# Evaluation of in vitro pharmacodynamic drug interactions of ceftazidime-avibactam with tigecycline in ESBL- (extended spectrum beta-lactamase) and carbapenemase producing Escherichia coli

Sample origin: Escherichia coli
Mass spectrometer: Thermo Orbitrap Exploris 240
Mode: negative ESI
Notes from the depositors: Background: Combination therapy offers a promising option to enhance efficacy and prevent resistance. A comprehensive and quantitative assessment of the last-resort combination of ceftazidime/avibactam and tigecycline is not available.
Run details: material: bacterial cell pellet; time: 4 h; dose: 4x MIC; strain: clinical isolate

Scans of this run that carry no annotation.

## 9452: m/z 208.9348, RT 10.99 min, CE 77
69.0840 99
83.5426 95
85.2898 100

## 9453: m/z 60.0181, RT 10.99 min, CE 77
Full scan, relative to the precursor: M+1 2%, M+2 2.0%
60.0173 100

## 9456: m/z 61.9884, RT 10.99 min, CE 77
45.9935 7
61.9885 100

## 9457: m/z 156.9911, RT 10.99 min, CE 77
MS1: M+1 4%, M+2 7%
56.9413 6
59.0140 100
70.9673 6

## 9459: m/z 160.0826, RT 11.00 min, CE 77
74.0159 10
98.0630 61
115.0901 20
117.9295 11
143.0565 43
160.0824 100

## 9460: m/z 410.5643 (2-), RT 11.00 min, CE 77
91.0459 77
93.5970 67
109.8551 66
125.7629 70
126.8227 79
128.6506 71
134.0478 100
142.6344 66
158.9251 81
204.9264 70

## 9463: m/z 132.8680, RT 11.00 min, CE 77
41.0530 5
41.2030 5
63.2072 7
132.8680 100

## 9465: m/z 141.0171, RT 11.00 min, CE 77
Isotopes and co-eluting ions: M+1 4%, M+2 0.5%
59.0139 100

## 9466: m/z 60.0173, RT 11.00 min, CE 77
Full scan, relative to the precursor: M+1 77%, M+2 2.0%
60.0173 100

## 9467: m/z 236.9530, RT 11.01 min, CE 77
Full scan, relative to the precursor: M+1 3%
76.9706 6
99.9262 25
116.9287 100
156.1807 8

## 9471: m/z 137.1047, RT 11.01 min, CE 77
89.9573 10
94.9809 10
99.9263 21
137.1048 100

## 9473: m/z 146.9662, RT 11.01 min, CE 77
45.9936 4
61.9885 100

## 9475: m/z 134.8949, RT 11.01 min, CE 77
56.8971 2
57.0544 2
99.9261 16
134.8949 100

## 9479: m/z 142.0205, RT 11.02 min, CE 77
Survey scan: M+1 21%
59.0139 88
60.0173 100
77.0215 14

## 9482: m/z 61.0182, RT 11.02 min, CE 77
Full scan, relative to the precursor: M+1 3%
61.0182 100

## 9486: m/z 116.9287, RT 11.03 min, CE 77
60.6858 2
63.6257 2
64.1854 3
73.0298 4
76.5318 2
99.9259 39
116.9288 100

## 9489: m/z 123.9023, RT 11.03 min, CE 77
62.1193 10
109.5010 10
123.9025 100

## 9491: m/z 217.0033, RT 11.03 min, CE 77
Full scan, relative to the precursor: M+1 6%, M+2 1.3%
59.0140 100
174.9931 31
217.0038 10

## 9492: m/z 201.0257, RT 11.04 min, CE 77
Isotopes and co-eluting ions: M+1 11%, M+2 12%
59.0139 100
157.0362 5
201.0263 8

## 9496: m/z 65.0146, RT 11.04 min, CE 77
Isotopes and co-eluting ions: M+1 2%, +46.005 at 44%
65.0146 100

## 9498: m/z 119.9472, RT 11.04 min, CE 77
61.9885 100
86.9064 9
101.9620 9

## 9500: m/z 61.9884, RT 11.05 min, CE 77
45.9935 6
61.9885 100

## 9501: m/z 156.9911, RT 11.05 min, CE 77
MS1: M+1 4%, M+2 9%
59.0139 100
75.8265 8
116.2435 7
134.1863 7

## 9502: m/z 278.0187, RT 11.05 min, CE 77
58.5642 61
62.4923 61
71.6776 69
139.6807 70
139.8223 62
170.9901 89
173.0047 100

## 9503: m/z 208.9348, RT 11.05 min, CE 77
71.0241 86
121.1083 94
198.9286 100
200.2241 95

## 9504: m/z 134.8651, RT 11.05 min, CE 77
92.9173 6
99.9257 40
134.8663 100

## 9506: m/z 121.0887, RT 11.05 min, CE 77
51.5064 15
61.6152 15
65.9043 13
90.7601 13
107.6256 16
121.0886 100

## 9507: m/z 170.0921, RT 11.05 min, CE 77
41.3664 68
60.9705 94
62.4413 72
84.6632 77
107.2358 73
153.0661 100

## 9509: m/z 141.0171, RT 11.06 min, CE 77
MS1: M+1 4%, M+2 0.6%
59.0140 100

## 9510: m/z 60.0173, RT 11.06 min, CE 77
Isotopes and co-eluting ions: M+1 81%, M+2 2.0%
60.0173 100

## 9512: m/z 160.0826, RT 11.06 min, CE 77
73.9804 10
85.0595 15
98.0626 55
115.0896 20
117.9286 10
143.0562 43
160.0828 100

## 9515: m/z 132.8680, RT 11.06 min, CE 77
50.5699 5
54.4236 5
56.9982 6
78.7963 5
108.4610 6
132.8680 100

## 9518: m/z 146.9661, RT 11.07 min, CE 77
45.9935 4
61.9885 100

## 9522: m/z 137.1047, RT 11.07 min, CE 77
99.9261 23
137.1047 100

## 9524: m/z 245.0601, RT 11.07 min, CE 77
61.9885 28
137.4957 25
160.0832 100
164.0751 24

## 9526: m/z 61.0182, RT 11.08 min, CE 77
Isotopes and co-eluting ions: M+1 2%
61.0182 100

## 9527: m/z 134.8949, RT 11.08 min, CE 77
63.0173 2
99.9259 13
132.0366 2
134.8949 100

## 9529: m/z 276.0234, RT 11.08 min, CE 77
85.9508 20
112.9566 22
157.1086 22
168.9929 100
171.0091 87
185.0262 40
197.0001 46
226.9987 32
229.0149 38

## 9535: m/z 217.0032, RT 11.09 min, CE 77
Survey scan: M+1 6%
59.0139 100
174.9928 33
175.8906 3
217.0042 16

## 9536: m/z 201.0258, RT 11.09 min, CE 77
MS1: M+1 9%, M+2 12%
59.0140 100
157.0360 5
201.0267 5

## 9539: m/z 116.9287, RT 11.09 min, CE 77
44.6579 2
73.0296 3
99.9260 34
116.9288 100

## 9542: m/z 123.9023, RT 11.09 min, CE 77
56.3641 9
69.1014 10
86.8345 10
123.9022 100

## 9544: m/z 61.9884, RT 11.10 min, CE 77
45.9935 7
61.9885 100

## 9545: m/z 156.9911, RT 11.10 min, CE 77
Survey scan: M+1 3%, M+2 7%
44.9074 7
45.1032 6
59.0140 100
60.7035 6

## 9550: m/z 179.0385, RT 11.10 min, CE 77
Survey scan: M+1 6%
45.6773 81
47.4126 80
52.4043 100
57.0642 87
61.6976 94
72.0689 92
74.0786 90

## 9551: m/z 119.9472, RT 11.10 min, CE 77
44.2524 10
61.9885 100
80.4334 11
117.1378 9

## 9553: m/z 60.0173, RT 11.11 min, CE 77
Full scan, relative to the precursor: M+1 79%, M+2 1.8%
60.0173 100

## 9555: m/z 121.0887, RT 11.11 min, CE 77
65.8961 8
121.0886 100

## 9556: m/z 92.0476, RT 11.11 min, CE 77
41.4203 14
65.0148 46
68.7893 15
92.0478 100

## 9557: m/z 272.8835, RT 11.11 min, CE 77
58.4077 19
60.0105 18
75.8159 19
80.2949 17
99.9257 32
116.9288 100

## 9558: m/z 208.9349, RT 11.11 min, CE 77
57.3626 100
72.0796 84
93.4721 86

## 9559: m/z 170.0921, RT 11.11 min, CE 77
42.0583 44
72.0095 57
153.0659 100
170.0908 48

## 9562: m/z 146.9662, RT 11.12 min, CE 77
45.9935 3
61.9885 100

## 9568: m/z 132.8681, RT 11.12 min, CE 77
45.3326 7
60.0966 5
132.8682 100

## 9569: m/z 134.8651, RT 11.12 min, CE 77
99.9259 37
113.1033 6
134.8659 100

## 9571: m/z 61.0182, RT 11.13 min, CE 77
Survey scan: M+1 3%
61.0182 100

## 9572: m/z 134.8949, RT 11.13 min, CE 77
99.9262 13
132.1078 2
134.8949 100

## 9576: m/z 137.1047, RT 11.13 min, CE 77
76.9704 12
99.9258 23
137.1048 100

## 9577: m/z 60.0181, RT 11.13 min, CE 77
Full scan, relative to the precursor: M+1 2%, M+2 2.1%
60.0173 100

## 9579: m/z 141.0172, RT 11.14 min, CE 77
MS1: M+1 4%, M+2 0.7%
59.0140 100

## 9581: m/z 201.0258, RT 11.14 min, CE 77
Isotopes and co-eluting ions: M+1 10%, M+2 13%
59.0140 100
157.0359 5
201.0271 5

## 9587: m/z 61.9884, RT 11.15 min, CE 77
45.9936 7
61.9885 100

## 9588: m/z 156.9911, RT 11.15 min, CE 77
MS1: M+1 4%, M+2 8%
46.0725 6
59.0140 100
73.3875 6
139.3849 6

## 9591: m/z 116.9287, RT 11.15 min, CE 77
42.9714 2
59.0140 3
73.0296 5
99.9260 37
116.9288 100

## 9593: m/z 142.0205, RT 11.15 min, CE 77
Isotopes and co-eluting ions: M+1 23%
54.7377 13
59.0140 100
60.0172 97
132.9539 13

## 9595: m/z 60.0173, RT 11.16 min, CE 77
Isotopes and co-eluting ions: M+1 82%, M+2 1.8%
60.0173 100

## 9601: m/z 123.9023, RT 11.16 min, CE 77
43.1583 9
45.2533 10
65.1732 9
81.1022 9
123.9023 100

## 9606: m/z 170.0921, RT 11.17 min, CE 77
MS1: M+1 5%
58.7097 55
114.6492 61
117.3111 60
153.0660 100

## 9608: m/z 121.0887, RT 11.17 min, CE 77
105.1256 13
121.0889 100

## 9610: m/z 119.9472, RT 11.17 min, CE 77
61.9884 100
66.0416 9
72.4989 9
79.4296 8

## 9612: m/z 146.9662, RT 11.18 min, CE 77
45.9935 3
61.9885 100

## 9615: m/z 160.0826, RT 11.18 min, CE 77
75.1040 12
95.1102 14
98.0628 56
100.8885 13
115.0892 25
117.9288 15
143.0564 40
160.0824 100

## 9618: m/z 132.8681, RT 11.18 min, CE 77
51.0397 5
103.0005 6
115.0042 7
132.8682 100

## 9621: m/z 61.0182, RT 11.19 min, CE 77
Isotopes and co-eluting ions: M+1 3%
61.0182 100

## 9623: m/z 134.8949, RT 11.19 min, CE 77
73.9699 1
99.9259 12
134.8950 100

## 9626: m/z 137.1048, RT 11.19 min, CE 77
99.9261 30
137.1046 100

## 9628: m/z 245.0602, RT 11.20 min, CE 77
61.9886 68
120.1207 24
145.8926 23
160.0830 100

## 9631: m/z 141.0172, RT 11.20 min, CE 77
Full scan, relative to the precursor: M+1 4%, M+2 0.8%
59.0140 100

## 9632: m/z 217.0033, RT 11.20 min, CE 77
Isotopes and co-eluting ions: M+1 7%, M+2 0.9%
59.0139 100
174.9930 26
217.0042 7

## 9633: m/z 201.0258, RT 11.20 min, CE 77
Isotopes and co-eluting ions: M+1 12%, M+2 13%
59.0139 100
157.0363 4
201.0261 6

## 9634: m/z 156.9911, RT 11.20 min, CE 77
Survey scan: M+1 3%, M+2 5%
44.9960 7
59.0139 100
108.9990 6
141.9056 6

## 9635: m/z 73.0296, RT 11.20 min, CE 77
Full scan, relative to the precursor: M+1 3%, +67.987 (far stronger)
42.5527 6
73.0296 100

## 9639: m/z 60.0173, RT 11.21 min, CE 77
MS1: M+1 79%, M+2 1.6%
60.0173 100

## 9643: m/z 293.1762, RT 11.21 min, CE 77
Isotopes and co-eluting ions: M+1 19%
167.9440 9
220.1479 63
221.1549 100
236.1067 51

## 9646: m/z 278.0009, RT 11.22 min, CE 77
53.5057 39
67.2507 40
96.6246 45
167.4539 42
170.9898 100
173.0050 62
236.2699 50

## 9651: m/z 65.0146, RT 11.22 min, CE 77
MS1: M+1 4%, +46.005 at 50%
57.5912 7
65.0147 100

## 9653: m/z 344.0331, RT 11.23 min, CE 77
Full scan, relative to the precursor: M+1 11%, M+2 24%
58.9770 70
128.0353 100
197.0331 97
310.0427 76

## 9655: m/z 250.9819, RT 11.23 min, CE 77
66.9926 100
108.9828 99
116.0627 98
120.9549 87

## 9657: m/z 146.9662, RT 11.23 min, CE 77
61.9885 100

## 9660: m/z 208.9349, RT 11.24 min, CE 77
46.7980 88
53.4816 100
61.5327 81
65.1460 85
176.5442 79

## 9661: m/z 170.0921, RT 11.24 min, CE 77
51.2170 47
71.9990 54
79.5009 48
153.0658 100
